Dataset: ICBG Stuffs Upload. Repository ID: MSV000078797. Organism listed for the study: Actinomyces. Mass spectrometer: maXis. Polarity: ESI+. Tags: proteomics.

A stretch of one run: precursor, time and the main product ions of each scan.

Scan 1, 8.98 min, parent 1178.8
m/z (Th)|Height
61.5|18
107.2|19
227.0|100
273.7|15
294.9|20
362.9|47
363.9|17
381.1|16
411.5|17
430.9|29
462.1|17
498.9|21
500.9|16
502.9|20
509.2|19
570.9|18
634.9|23
660.9|16
662.8|16
757.6|16
860.8|16
1031.0|21

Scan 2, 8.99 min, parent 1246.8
m/z (Th)|Height
53.4|28
73.3|27
77.3|27
133.0|32
135.0|46
159.0|29
227.0|100
228.9|31
241.0|30
271.0|31
295.0|29
312.6|35
362.9|55
363.9|32
532.3|34
564.5|37
566.9|57
624.2|30
634.9|49
681.6|30
702.9|31
860.2|28

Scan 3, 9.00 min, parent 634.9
m/z (Th)|Height
64.3|11
91.0|10
113.1|9
139.1|10
149.0|9
159.0|100
161.0|9
161.0|9
165.1|9
168.7|10
207.0|9
227.0|87
230.9|15
272.9|9
289.1|9
291.3|8
294.2|9
311.3|8
352.2|9
450.3|9
616.7|10
616.9|9

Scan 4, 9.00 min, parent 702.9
m/z (Th)|Height
76.6|10
98.1|10
132.0|12
159.0|80
159.3|9
160.0|11
227.0|100
294.9|14
318.4|11
429.3|14
443.3|9
460.8|9
603.4|11
648.4|10
651.9|11
670.0|10
670.9|10
671.5|10
682.1|11
699.4|12
700.6|22
700.8|9

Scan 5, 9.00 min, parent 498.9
m/z (Th)|Height
54.6|16
55.1|17
67.3|19
91.0|15
112.2|19
136.5|21
144.9|17
159.0|100
162.9|30
163.9|23
182.9|16
184.8|17
184.9|15
227.0|17
240.9|14
285.3|17
290.2|20
293.2|14
304.2|18
496.3|29
496.8|16
497.3|19

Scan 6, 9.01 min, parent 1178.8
m/z (Th)|Height
105.3|12
124.0|12
126.9|10
135.0|11
159.0|10
210.2|12
226.9|100
237.1|11
278.2|11
295.0|12
362.9|44
365.1|10
401.3|12
415.5|11
430.9|30
461.0|10
498.9|22
634.9|10
700.5|10
758.7|11
901.1|10
906.2|10

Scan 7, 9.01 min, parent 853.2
m/z (Th)|Height
226.9|100
242.9|31
243.9|52
256.0|33
294.9|32
310.0|30
310.9|30
311.1|36
362.9|41
385.2|34
395.8|30
430.9|51
446.1|30
447.9|56
471.8|30
524.8|32
536.9|31
559.3|30
810.5|32
819.0|30
821.2|32
853.2|30

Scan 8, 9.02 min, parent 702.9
m/z (Th)|Height
91.0|8
142.2|8
159.0|80
161.5|9
174.4|8
179.9|8
182.2|8
227.0|100
228.0|11
229.0|9
230.9|13
284.9|7
315.9|9
362.9|10
430.9|14
498.9|7
506.9|9
550.4|8
629.5|7
664.7|8
693.4|8
699.5|8

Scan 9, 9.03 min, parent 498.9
m/z (Th)|Height
45.5|11
50.0|13
67.3|11
67.3|12
70.2|13
76.2|15
110.4|13
159.0|100
164.9|12
170.2|16
184.9|16
193.1|11
202.9|11
225.1|11
227.0|38
227.3|11
247.1|12
252.9|11
299.2|15
455.4|13
496.3|17
496.9|15

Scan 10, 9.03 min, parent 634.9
m/z (Th)|Height
74.0|13
102.8|12
159.0|95
159.0|14
212.6|14
227.0|100
228.0|22
230.9|11
231.1|13
246.9|12
255.7|12
262.1|12
281.1|11
293.1|13
362.9|14
363.9|11
366.9|19
457.4|14
563.4|11
609.7|16
628.6|12
631.4|11

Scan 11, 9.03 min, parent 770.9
m/z (Th)|Height
48.7|7
59.6|7
72.3|6
91.0|6
159.0|38
160.0|7
206.4|7
227.0|100
362.9|21
363.0|7
419.3|7
430.9|20
441.3|6
476.3|6
484.3|7
498.9|7
513.5|6
567.4|6
714.5|6
758.0|8
767.7|8
770.7|7

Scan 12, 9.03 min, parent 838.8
m/z (Th)|Height
46.9|6
79.1|7
96.4|6
159.0|36
166.2|6
227.0|100
242.9|6
291.2|6
294.9|10
295.9|12
301.2|7
334.2|6
362.9|43
415.2|8
416.4|7
430.8|6
430.9|20
441.3|6
457.2|6
498.9|7
837.2|6
838.6|6

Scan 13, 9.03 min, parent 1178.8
m/z (Th)|Height
95.4|17
95.5|19
159.0|35
226.9|100
228.0|23
283.1|18
294.9|17
313.0|19
362.9|40
381.1|18
430.9|82
439.2|17
498.9|27
526.4|18
566.9|35
569.4|18
634.9|17
702.9|23
819.1|18
891.0|20
930.2|18
1108.5|18

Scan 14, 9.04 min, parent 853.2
m/z (Th)|Height
53.7|50
108.9|43
159.0|99
176.0|49
215.1|42
227.0|100
242.9|71
298.9|48
309.2|47
319.2|43
362.9|79
371.2|43
379.9|64
410.9|42
415.3|45
469.3|46
532.4|42
719.6|50
849.6|50
850.6|45
850.7|43
851.6|98

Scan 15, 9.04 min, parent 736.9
m/z (Th)|Height
52.6|22
125.1|20
159.0|32
160.0|28
165.1|23
174.9|21
189.1|20
226.9|100
301.3|20
329.3|29
448.0|20
453.3|24
466.2|36
503.3|20
654.7|29
670.1|23
712.8|21
713.5|26
715.5|23
728.5|21
733.5|34
736.8|20

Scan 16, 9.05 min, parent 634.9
m/z (Th)|Height
46.7|6
76.0|5
91.0|9
109.1|6
135.7|5
137.1|6
141.0|6
158.4|6
159.0|100
162.9|5
208.0|6
227.0|50
231.0|5
243.1|6
247.9|8
254.7|6
283.3|10
311.3|8
362.9|5
434.9|5
563.5|5
632.9|6

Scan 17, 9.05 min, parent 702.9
m/z (Th)|Height
55.5|7
123.0|8
159.0|62
161.0|8
227.0|100
228.0|23
233.0|8
294.9|7
295.2|7
333.2|7
362.9|15
431.4|9
447.3|7
452.8|7
633.5|8
637.6|7
669.4|9
671.4|8
683.4|7
699.6|7
699.9|7
703.3|8

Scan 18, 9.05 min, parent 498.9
m/z (Th)|Height
123.0|15
142.4|16
159.0|100
160.0|13
162.9|20
227.0|47
252.9|13
267.9|14
290.2|12
295.1|15
297.0|14
298.9|17
323.0|12
334.3|13
368.9|12
427.3|14
441.3|15
442.2|14
496.3|12
496.8|15
497.3|17
497.3|14

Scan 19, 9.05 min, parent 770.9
m/z (Th)|Height
50.8|5
63.8|6
68.3|5
97.9|5
159.0|23
159.0|10
160.0|9
170.7|5
226.3|5
227.0|100
362.9|13
365.1|5
413.3|5
430.9|11
431.0|5
477.3|5
701.5|5
726.2|5
745.6|5
748.4|6
770.7|8
770.7|6

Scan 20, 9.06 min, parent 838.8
m/z (Th)|Height
55.2|5
83.2|5
111.4|6
133.9|6
137.6|5
159.0|30
184.9|5
200.9|5
227.0|100
228.0|10
229.0|5
257.1|6
259.2|5
295.0|6
306.8|5
362.9|25
430.9|28
498.9|7
568.9|5
610.8|5
739.5|5
835.6|6

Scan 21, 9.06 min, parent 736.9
m/z (Th)|Height
89.5|19
109.1|20
129.0|20
159.0|50
192.1|22
215.1|20
227.0|100
231.7|24
257.0|20
262.1|19
329.2|24
331.2|19
362.9|37
364.0|23
397.2|20
441.3|20
551.7|23
605.5|20
693.4|20
709.7|23
736.5|27
736.6|23

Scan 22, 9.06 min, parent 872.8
m/z (Th)|Height
95.6|30
108.2|39
115.2|28
134.0|25
159.0|46
173.0|30
227.0|100
227.0|26
261.1|26
287.0|27
347.1|26
379.2|25
397.2|30
430.8|30
430.9|75
489.8|25
655.0|25
703.6|28
745.4|26
759.9|25
837.5|34
847.6|26

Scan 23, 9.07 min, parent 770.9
m/z (Th)|Height
76.9|7
83.0|6
159.0|25
160.9|6
165.8|8
177.0|13
227.0|100
241.2|6
253.9|6
273.2|6
294.9|9
295.9|6
330.9|6
335.9|6
362.9|21
430.8|6
574.8|7
589.4|6
634.8|6
708.5|6
713.6|6
727.5|6

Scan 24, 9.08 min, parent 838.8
m/z (Th)|Height
57.7|8
65.4|8
150.8|6
154.9|7
159.0|56
174.9|7
198.4|7
214.1|7
217.8|6
227.0|100
228.0|7
228.0|6
288.8|6
294.9|14
332.9|6
354.2|6
362.9|41
387.7|6
430.9|10
573.2|6
614.6|8
702.9|6

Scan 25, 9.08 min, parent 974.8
m/z (Th)|Height
59.6|10
82.1|9
108.6|9
121.3|11
123.0|8
159.0|21
225.3|9
227.0|100
227.0|12
229.0|13
230.5|9
294.9|16
362.9|47
364.9|9
387.1|9
430.9|57
434.9|9
451.9|9
465.2|10
498.9|19
542.4|10
855.8|9

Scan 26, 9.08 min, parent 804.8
m/z (Th)|Height
108.0|15
115.3|17
151.4|17
159.0|22
170.3|18
193.1|16
227.0|100
237.1|18
263.5|15
264.2|15
297.6|15
329.2|53
329.3|15
341.3|20
362.9|21
437.2|18
488.8|15
503.3|17
517.5|16
721.2|18
732.9|17
773.7|17

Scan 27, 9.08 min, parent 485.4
m/z (Th)|Height
108.0|43
129.0|51
158.9|42
159.0|41
212.2|28
221.2|53
227.0|33
253.2|34
255.9|43
305.0|28
343.2|35
351.2|31
357.2|34
401.1|50
401.2|41
412.0|34
416.2|34
449.2|28
483.5|20
485.3|37
485.4|100
485.4|37

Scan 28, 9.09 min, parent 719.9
m/z (Th)|Height
111.0|38
113.9|38
159.0|64
162.9|36
201.0|33
206.1|36
212.0|41
227.0|100
298.9|38
313.1|35
327.1|33
329.2|77
354.9|38
371.2|34
378.1|33
456.9|38
465.2|39
469.2|40
511.4|35
697.5|35
698.1|43
716.5|54

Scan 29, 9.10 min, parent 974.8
m/z (Th)|Height
65.0|15
104.4|13
159.0|39
193.7|12
227.0|100
228.9|13
294.9|38
329.2|46
330.2|15
355.1|14
362.9|62
366.9|13
397.2|15
430.9|60
465.2|26
466.2|12
470.8|13
566.4|13
611.4|13
621.9|14
634.9|12
670.6|12

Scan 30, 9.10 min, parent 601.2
m/z (Th)|Height
159.0|62
163.1|23
165.5|23
227.0|36
229.0|22
269.3|20
291.2|21
329.1|21
329.2|100
330.2|24
331.2|26
340.2|20
398.2|21
434.9|21
574.9|20
586.8|22
598.4|28
598.5|22
599.3|21
599.5|24
601.5|24
601.5|37

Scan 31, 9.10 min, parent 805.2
m/z (Th)|Height
80.3|20
159.0|31
183.6|19
227.0|88
230.9|17
249.2|17
275.1|24
294.9|17
320.3|22
329.2|100
330.2|27
334.3|17
344.2|19
397.2|29
398.2|17
408.9|18
465.2|41
466.2|22
567.9|17
738.5|24
780.8|19
802.8|19

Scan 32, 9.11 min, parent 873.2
m/z (Th)|Height
66.9|28
159.0|73
193.1|22
198.1|24
227.0|100
229.0|26
238.1|22
273.0|22
284.9|22
329.2|71
362.9|34
397.2|37
420.9|22
444.2|27
465.2|57
489.2|25
536.4|22
564.3|27
578.2|25
616.3|21
659.2|22
869.6|25

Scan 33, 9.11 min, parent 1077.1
m/z (Th)|Height
67.8|15
107.1|17
137.1|16
149.5|17
159.0|55
213.0|15
227.0|100
227.0|18
325.0|16
329.2|65
330.2|24
362.9|36
366.9|15
397.2|26
397.3|15
407.0|17
430.9|26
465.2|42
465.3|16
466.2|21
509.2|17
601.2|24

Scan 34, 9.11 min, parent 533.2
m/z (Th)|Height
83.0|26
133.1|22
133.3|18
149.0|19
192.9|17
227.0|20
230.9|19
251.1|22
265.2|20
279.2|27
283.3|22
329.2|100
330.3|19
399.2|20
431.4|17
474.4|20
475.3|21
495.3|20
530.4|27
530.5|25
531.4|42
531.4|37

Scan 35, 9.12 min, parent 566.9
m/z (Th)|Height
61.7|13
91.0|16
97.5|18
144.9|20
158.9|17
159.0|86
161.0|15
203.0|14
204.2|21
227.0|100
227.0|15
230.9|16
252.9|13
259.0|17
298.3|13
302.1|13
309.2|16
466.0|14
543.7|19
548.5|16
563.4|14
565.4|17

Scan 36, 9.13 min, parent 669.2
m/z (Th)|Height
45.1|17
130.0|19
139.0|18
159.0|25
159.1|19
188.1|19
188.5|17
226.9|57
283.3|20
329.2|100
330.2|19
330.3|18
397.2|21
465.2|19
509.4|17
557.4|18
581.4|20
599.4|18
599.6|17
600.5|17
668.9|17
669.5|45

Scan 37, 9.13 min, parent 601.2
m/z (Th)|Height
133.1|32
152.8|30
199.5|36
215.1|31
221.1|30
227.0|36
228.0|30
228.0|30
273.1|31
312.9|30
329.2|100
331.3|36
412.2|36
451.4|37
459.3|30
469.4|34
543.3|30
543.4|30
557.5|31
565.4|36
599.5|49
601.5|51

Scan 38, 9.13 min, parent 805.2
m/z (Th)|Height
98.1|24
116.9|20
123.1|20
130.2|27
159.0|28
159.0|22
165.0|24
226.9|95
230.9|19
264.9|24
298.9|19
329.2|100
330.3|22
362.9|33
452.7|22
465.2|83
469.2|24
522.3|23
703.5|20
783.5|20
803.6|20
803.6|21

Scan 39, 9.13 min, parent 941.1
m/z (Th)|Height
124.1|23
151.5|19
159.0|33
227.0|100
260.1|20
329.2|76
330.2|49
332.9|23
357.2|21
375.3|23
398.9|25
420.8|22
430.9|45
465.2|68
476.3|21
534.2|25
585.5|19
601.2|31
765.2|25
823.6|20
878.7|21
938.7|20

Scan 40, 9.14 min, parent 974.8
m/z (Th)|Height
67.4|15
103.4|11
135.0|12
143.4|17
159.0|26
159.1|14
221.9|12
227.0|100
228.0|14
229.0|12
261.1|13
329.2|47
329.3|22
330.2|17
346.8|13
362.9|36
418.2|12
430.9|71
465.2|34
466.2|13
660.8|18
841.5|17

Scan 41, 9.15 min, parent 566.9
m/z (Th)|Height
76.7|17
88.7|13
104.0|17
113.4|15
133.1|21
144.1|15
159.0|72
160.0|18
160.0|18
186.1|14
213.0|20
227.0|100
250.0|15
265.1|15
362.9|14
366.9|15
374.3|15
425.2|15
491.3|14
563.8|20
564.4|14
565.4|18

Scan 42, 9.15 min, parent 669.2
m/z (Th)|Height
84.2|15
135.0|14
159.0|38
162.9|15
183.6|15
205.5|14
227.0|58
261.1|16
279.2|15
311.3|28
329.2|100
330.2|39
362.9|18
388.8|13
397.2|19
476.3|14
590.1|17
595.4|15
599.4|15
604.5|14
665.4|16
669.4|26

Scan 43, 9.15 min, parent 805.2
m/z (Th)|Height
86.7|17
91.0|20
94.5|24
107.0|18
141.0|21
157.3|18
159.0|75
159.0|20
160.0|20
227.0|100
230.9|19
317.2|19
329.2|68
330.2|45
334.9|18
362.5|22
398.3|23
437.2|21
465.2|48
566.9|19
668.9|22
671.4|17

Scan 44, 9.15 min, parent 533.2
m/z (Th)|Height
60.1|41
91.0|26
94.5|29
157.1|31
159.0|27
221.2|45
226.9|29
230.9|30
252.9|33
290.5|37
299.9|28
327.7|28
329.2|100
330.2|30
336.8|30
359.2|39
398.3|29
457.3|36
475.2|26
498.3|35
532.8|41
533.3|29

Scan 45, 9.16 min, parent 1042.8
m/z (Th)|Height
52.8|10
82.3|11
88.8|11
159.0|22
226.9|100
227.9|18
240.2|11
329.2|28
330.2|14
362.9|32
363.9|12
366.9|15
385.2|10
397.2|19
430.9|23
465.2|19
503.2|11
566.9|10
566.9|12
592.8|13
703.5|19
770.9|11

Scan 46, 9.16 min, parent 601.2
m/z (Th)|Height
130.7|38
147.2|32
159.0|62
182.0|42
219.1|35
219.1|34
226.9|34
228.0|32
230.9|37
252.9|38
255.3|35
329.2|57
329.3|41
330.2|100
331.3|35
533.4|33
576.0|34
598.9|32
599.4|45
599.5|48
601.4|36
601.4|34

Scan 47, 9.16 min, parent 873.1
m/z (Th)|Height
47.8|13
56.6|11
101.5|14
153.0|14
159.0|24
161.0|11
192.7|11
227.0|100
329.2|38
330.2|20
331.2|12
333.0|12
362.9|18
389.9|13
396.9|11
465.2|58
466.2|17
601.2|14
624.5|13
690.7|11
732.4|11
870.5|13

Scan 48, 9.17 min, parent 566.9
m/z (Th)|Height
70.8|12
91.0|16
91.0|21
104.0|13
105.5|14
126.8|13
138.8|14
150.9|12
159.0|100
161.2|14
162.9|21
167.4|17
213.2|12
217.1|12
227.0|73
227.9|39
375.2|13
396.2|12
500.8|13
532.3|14
555.7|14
565.4|15

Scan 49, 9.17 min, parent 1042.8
m/z (Th)|Height
53.7|13
85.4|8
139.6|9
148.2|9
159.0|14
165.1|12
227.0|100
228.0|13
294.9|9
353.0|10
362.9|29
367.2|9
370.1|10
398.2|9
415.4|9
430.9|42
463.3|9
466.2|19
498.9|19
503.2|9
545.1|10
566.9|14

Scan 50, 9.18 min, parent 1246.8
m/z (Th)|Height
131.3|15
135.4|12
159.0|17
207.5|13
227.0|100
295.0|17
305.5|13
329.2|17
362.9|63
398.9|13
420.9|13
430.9|12
432.9|12
465.2|14
498.9|14
566.9|28
568.9|12
684.2|12
702.9|28
703.5|13
1000.9|20
1109.7|12

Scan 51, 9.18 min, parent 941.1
m/z (Th)|Height
113.9|22
156.9|23
159.0|40
193.3|38
210.4|24
212.0|30
227.0|100
279.1|26
287.0|24
298.9|28
325.1|23
329.2|37
330.2|38
362.9|46
418.3|24
430.9|36
465.2|31
466.2|27
498.9|24
525.4|28
573.9|22
938.5|27

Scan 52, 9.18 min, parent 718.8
m/z (Th)|Height
106.9|23
108.0|24
135.0|28
159.0|59
165.0|28
174.9|35
176.0|23
227.0|100
229.0|30
242.9|33
252.9|27
290.3|27
297.0|23
312.1|28
332.0|26
383.0|23
402.8|37
465.2|23
620.4|22
688.9|25
701.5|27
701.5|26

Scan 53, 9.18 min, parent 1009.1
m/z (Th)|Height
71.2|21
159.0|23
160.0|24
178.1|21
191.2|27
198.1|25
225.0|22
227.0|76
265.1|22
272.0|22
329.2|39
397.2|30
430.9|27
465.2|100
466.2|38
498.9|36
501.3|21
524.8|21
601.2|22
611.4|21
624.8|21
624.9|23

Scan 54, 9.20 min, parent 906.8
m/z (Th)|Height
67.1|11
73.9|11
89.1|12
89.4|14
107.0|13
123.1|12
130.2|12
159.0|37
161.3|12
176.9|13
226.2|12
227.0|100
229.0|11
329.2|16
330.3|12
362.9|76
430.9|53
515.9|12
673.2|14
760.8|14
841.5|17
857.8|11

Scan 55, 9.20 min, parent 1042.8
m/z (Th)|Height
67.1|16
159.0|32
159.0|19
172.3|19
184.0|19
208.1|16
227.0|100
329.2|27
355.0|22
362.9|52
377.2|17
430.9|64
498.9|26
511.1|16
561.4|16
566.9|24
567.9|16
605.8|15
645.4|17
727.8|21
910.8|18
1005.1|28

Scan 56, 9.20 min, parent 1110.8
m/z (Th)|Height
103.4|24
112.4|23
112.8|28
159.0|50
178.3|25
205.4|21
226.2|23
226.9|100
228.0|21
242.9|33
294.9|52
362.9|58
430.9|51
465.2|21
471.1|23
498.9|26
566.9|31
567.9|22
615.6|23
634.9|75
711.9|23
1046.0|21

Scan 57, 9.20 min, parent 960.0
m/z (Th)|Height
159.0|26
174.9|35
227.0|100
230.9|25
242.9|23
255.1|23
262.3|30
295.9|30
307.9|23
345.2|35
362.9|36
430.9|25
461.3|23
498.9|27
540.9|28
542.8|25
555.3|23
621.4|24
698.6|24
703.5|23
705.9|27
719.4|25

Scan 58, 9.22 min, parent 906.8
m/z (Th)|Height
106.9|12
113.2|15
123.1|13
159.0|15
180.1|11
188.8|11
216.0|11
227.0|100
229.0|12
298.9|12
302.8|11
329.2|11
362.9|52
364.9|13
405.2|14
430.9|19
431.9|15
463.4|13
493.0|12
542.5|13
574.9|12
841.5|16

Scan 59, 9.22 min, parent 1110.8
m/z (Th)|Height
97.1|26
112.1|21
128.2|35
159.0|27
227.0|100
245.1|22
283.2|25
295.0|22
361.2|28
362.9|51
363.9|22
364.0|21
430.9|40
431.9|27
437.2|22
498.9|22
566.9|25
652.4|22
658.7|23
715.8|23
800.5|22
1022.6|23

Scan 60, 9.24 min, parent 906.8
m/z (Th)|Height
107.6|15
155.0|14
159.0|21
212.2|13
222.9|15
226.9|100
228.0|15
271.1|13
295.0|13
302.3|15
306.2|15
362.9|42
430.9|17
430.9|13
432.7|17
465.2|14
471.4|15
500.4|13
516.0|15
677.9|13
843.6|14
900.4|14

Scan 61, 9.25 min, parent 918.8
m/z (Th)|Height
149.8|58
159.0|100
185.0|48
186.1|51
205.2|51
227.0|73
242.9|46
304.9|48
306.9|58
341.9|55
362.9|80
413.3|47
442.9|81
472.8|45
546.0|47
565.3|56
566.0|90
653.6|47
657.6|45
674.8|48
678.0|90
915.6|56

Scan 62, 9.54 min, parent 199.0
m/z (Th)|Height
66.4|36
96.9|36
99.9|44
99.9|43
117.0|39
117.9|47
120.9|35
132.9|43
134.9|49
137.9|39
139.0|74
141.0|41
145.0|36
148.3|36
154.0|54
157.0|100
159.0|53
160.9|64
161.5|37
171.0|36
175.0|78
178.9|49

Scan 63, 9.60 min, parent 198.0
m/z (Th)|Height
53.1|29
81.3|30
101.6|36
116.9|25
117.0|27
120.6|29
120.9|100
121.1|40
122.9|31
131.9|28
133.0|25
139.0|92
141.0|68
142.0|34
157.0|28
158.0|49
159.0|29
175.0|69
179.5|29
182.0|26
193.0|32
194.9|29
